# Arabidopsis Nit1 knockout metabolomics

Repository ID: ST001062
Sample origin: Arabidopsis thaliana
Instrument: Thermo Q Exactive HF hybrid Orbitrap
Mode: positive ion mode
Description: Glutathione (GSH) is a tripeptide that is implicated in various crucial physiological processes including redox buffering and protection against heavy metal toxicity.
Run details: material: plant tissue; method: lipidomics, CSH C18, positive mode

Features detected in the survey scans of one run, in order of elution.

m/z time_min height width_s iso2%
364.2698 0.61 3.6e5 4 -
343.2959 0.62 1.0e6 1 -
415.2119 0.62 6.8e5 2 -
229.0686 0.62 3.4e5 2 -
274.1357 0.62 3.2e5 1 -
257.1902 0.65 2.2e6 2 -
327.0085 0.65 1.1e6 2 -
329.0054 0.65 1.0e6 2 -
340.2487 0.65 4.7e5 2 -
158.1541 0.65 4.0e5 2 -
331.0024 0.65 3.2e5 2 -
125.9864 0.65 7.3e5 3 -
294.2278 0.65 4.3e5 1 -
1049.3265 0.66 1.8e6 2 -
1049.0761 0.66 1.5e6 2 -
200.1436 0.66 1.4e6 2 -
1049.8278 0.66 1.1e6 2 -
1052.8307 0.66 4.8e5 2 -
1048.8250 0.66 4.4e5 3 -
282.9052 0.66 3.4e5 28 -
130.1593 0.68 2.5e6 2 -
271.1695 0.68 6.0e5 2 -
453.1679 0.69 1.8e6 2 -
437.1939 0.69 1.6e6 2 -
271.1443 0.69 1.1e6 2 -
502.3166 0.69 8.7e5 2 -
459.2494 0.69 6.0e5 2 -
281.1386 0.69 5.7e5 2 -
484.3634 0.69 3.7e5 2 -
483.2497 0.69 3.6e5 2 -
419.2406 0.69 3.4e5 2 -
285.2903 0.69 3.4e5 1 -
172.1698 0.69 5.3e5 2 -
301.2853 0.69 4.2e5 3 -
256.2274 0.70 1.0e6 3 -
387.1936 0.71 7.4e5 1 -
275.2009 0.71 6.1e5 2 -
359.1833 0.71 4.8e5 2 -
209.1539 0.71 3.9e5 2 -
254.2116 0.72 3.8e5 2 -
428.3850 0.72 1.6e6 2 -
214.1221 0.72 1.3e6 3 -
343.2270 0.72 1.3e6 3 -
363.2623 0.72 7.4e5 1 -
442.4007 0.72 5.2e5 2 -
215.1258 0.72 5.1e5 1 -
1045.0769 0.73 9.0e5 3 -
509.2726 0.74 1.7e6 1 -
214.2521 0.74 1.5e6 1 -
149.0599 0.74 5.4e5 1 -
277.1801 0.75 1.1e6 2 -
295.1907 0.75 6.6e5 2 -
283.2058 0.75 5.0e5 1 -
288.2535 0.75 4.6e5 2 -
293.2114 0.75 2.7e6 2 -
1045.3278 0.75 1.4e6 4 -
690.4346 0.75 1.2e6 1 -
373.2529 0.75 1.1e6 2 -
391.2634 0.75 9.1e5 2 -
301.2164 0.75 8.4e5 1 -
338.2689 0.75 8.4e5 2 -
181.1224 0.75 8.4e5 2 -
230.2480 0.75 8.2e5 1 -
833.4665 0.75 7.7e5 1 -
348.3265 0.75 6.9e5 1 -
688.4195 0.75 6.7e5 2 -
276.1990 0.75 6.3e5 2 -
1045.8290 0.75 5.8e5 3 -
615.4049 0.75 4.6e5 3 -
213.1490 0.75 4.5e5 2 -
316.2849 0.75 4.2e5 3 -
633.4159 0.75 3.8e5 2 -
1044.8267 0.75 3.7e5 3 -
149.0235 0.76 2.7e6 11 -
350.2546 0.76 9.5e5 3 13
331.2172 0.79 4.1e5 6 -
293.2115 0.84 4.7e5 3 -
233.1120 0.85 5.0e5 8 -
220.9346 0.87 5.7e5 68 -
599.4102 0.88 2.4e6 4 10
322.2380 0.88 8.9e5 4 -
277.1801 0.88 7.7e5 4 -
294.2067 0.88 7.7e5 4 -
279.1018 0.88 4.6e5 3 -
221.1174 0.89 1.1e6 4 -
373.2529 0.89 5.2e5 5 -
391.2635 0.90 5.8e5 4 -
518.3248 0.91 9.3e5 6 -
244.2274 0.91 8.0e5 5 -
130.1593 0.91 2.8e6 4 -
316.2849 0.95 7.7e5 5 -
309.2215 0.95 4.7e5 4 -
327.2322 0.96 1.3e6 4 -
316.2275 0.98 4.7e5 4 -
200.2010 0.99 1.1e6 4 -
304.3002 0.99 5.3e5 4 -
294.2067 0.99 9.8e5 3 -
294.2641 1.00 4.2e5 3 -
267.1858 1.01 3.9e6 6 -
268.2637 1.01 3.0e6 4 -
452.3221 1.02 4.1e5 3 -
422.3743 1.03 9.2e5 3 -
337.0838 1.03 6.8e5 3 -
692.4504 1.03 4.4e5 4 -
619.2307 1.03 3.3e5 2 -
267.1728 1.04 8.7e5 3 -
367.2457 1.04 5.5e5 4 -
520.3402 1.06 2.6e6 4 5
537.3038 1.06 4.1e5 4 -
383.2583 1.08 9.2e5 3 -
288.9222 1.08 3.9e5 56 -
149.0235 1.09 3.3e6 12 -
478.2932 1.09 4.6e5 4 -
271.2271 1.10 3.4e5 5 -
599.4101 1.10 3.4e6 7 12
567.2933 1.10 3.7e5 4 -
358.2015 1.11 3.1e6 3 -
335.1255 1.11 1.4e6 3 -
318.3005 1.12 3.5e6 4 -
340.2825 1.12 6.3e5 4 -
537.3040 1.14 4.5e5 3 -
797.4456 1.14 3.7e6 3 16
792.4902 1.14 2.5e6 4 13
520.3404 1.14 2.5e6 3 5
268.1940 1.14 2.2e6 3 -
163.1329 1.14 1.2e6 7 -
613.4105 1.14 9.1e5 4 -
184.0998 1.14 7.5e5 2 -
371.2497 1.14 4.1e5 2 -
466.2933 1.15 7.2e5 3 -
820.5223 1.15 4.2e5 3 19
478.2931 1.16 3.6e5 3 -
357.3004 1.19 4.9e5 5 -
399.2511 1.20 1.7e6 3 -
397.2931 1.20 8.4e5 5 -
299.2009 1.20 5.7e5 8 -
205.0862 1.21 3.6e6 3 -
409.2741 1.21 2.8e6 3 5
317.1151 1.21 6.0e5 3 -
366.2642 1.21 5.2e5 3 -
674.4402 1.21 3.9e6 4 10
264.2536 1.23 3.8e6 3 -
292.2848 1.23 1.6e6 3 -
269.2090 1.23 8.8e5 3 -
352.3061 1.23 6.1e5 3 -
291.2532 1.24 2.3e6 3 -
336.3110 1.24 4.8e5 3 -
383.2584 1.24 4.7e5 4 -
163.1330 1.25 1.3e6 10 -
418.3530 1.25 2.4e6 3 -
488.2751 1.25 2.1e6 3 5
390.3217 1.25 1.8e6 3 -
355.2846 1.25 1.6e6 4 -
373.2951 1.25 1.3e6 4 -
815.4562 1.25 5.4e5 3 21
510.2572 1.26 8.1e5 4 -
411.2512 1.26 4.3e5 3 -
615.4049 1.27 3.7e5 38 -
632.3929 1.27 3.5e5 3 -
471.3797 1.28 4.8e5 3 -
1045.3277 1.32 3.5e6 5 -
502.3167 1.32 1.3e6 3 -
530.3482 1.32 7.9e5 3 8
485.2902 1.32 7.1e5 3 -
1045.0771 1.33 2.6e6 5 -
1045.8286 1.33 2.0e6 5 -
1044.8265 1.33 1.1e6 4 -
1048.8315 1.35 1.1e6 4 -
1048.5815 1.35 8.0e5 4 -
678.4354 1.35 3.2e5 3 -
327.1527 1.35 3.2e5 2 -
272.2586 1.36 5.1e5 3 -
141.0005 1.37 2.9e6 44 -
471.3798 1.37 3.5e5 4 -
496.3403 1.38 2.7e6 3 4
672.4244 1.40 1.9e6 6 9
409.2741 1.40 2.3e6 4 4
522.3561 1.40 4.2e5 3 -
302.3055 1.40 3.7e5 3 -
395.2773 1.41 3.3e6 3 4
390.3218 1.41 1.1e6 3 -
418.3530 1.41 9.2e5 3 -
373.2953 1.41 4.9e5 3 -
355.2846 1.41 4.7e5 3 -
784.4769 1.42 2.0e6 3 13
454.2934 1.42 5.6e5 3 -
658.4091 1.43 4.7e5 4 -
141.0006 1.44 2.6e6 4 -
332.3315 1.46 8.3e5 3 -
259.1476 1.47 4.4e5 34 -
615.2456 1.48 3.9e5 3 10
349.2529 1.48 6.6e5 3 -
305.2478 1.48 5.5e5 7 -
367.2636 1.49 2.6e6 3 5
131.1625 1.49 3.9e5 5 -
300.2900 1.50 7.1e5 3 -
375.3221 1.52 1.5e6 3 -
170.1177 1.52 8.8e5 3 -
228.2325 1.52 8.4e5 3 -
352.2461 1.52 8.1e5 3 -
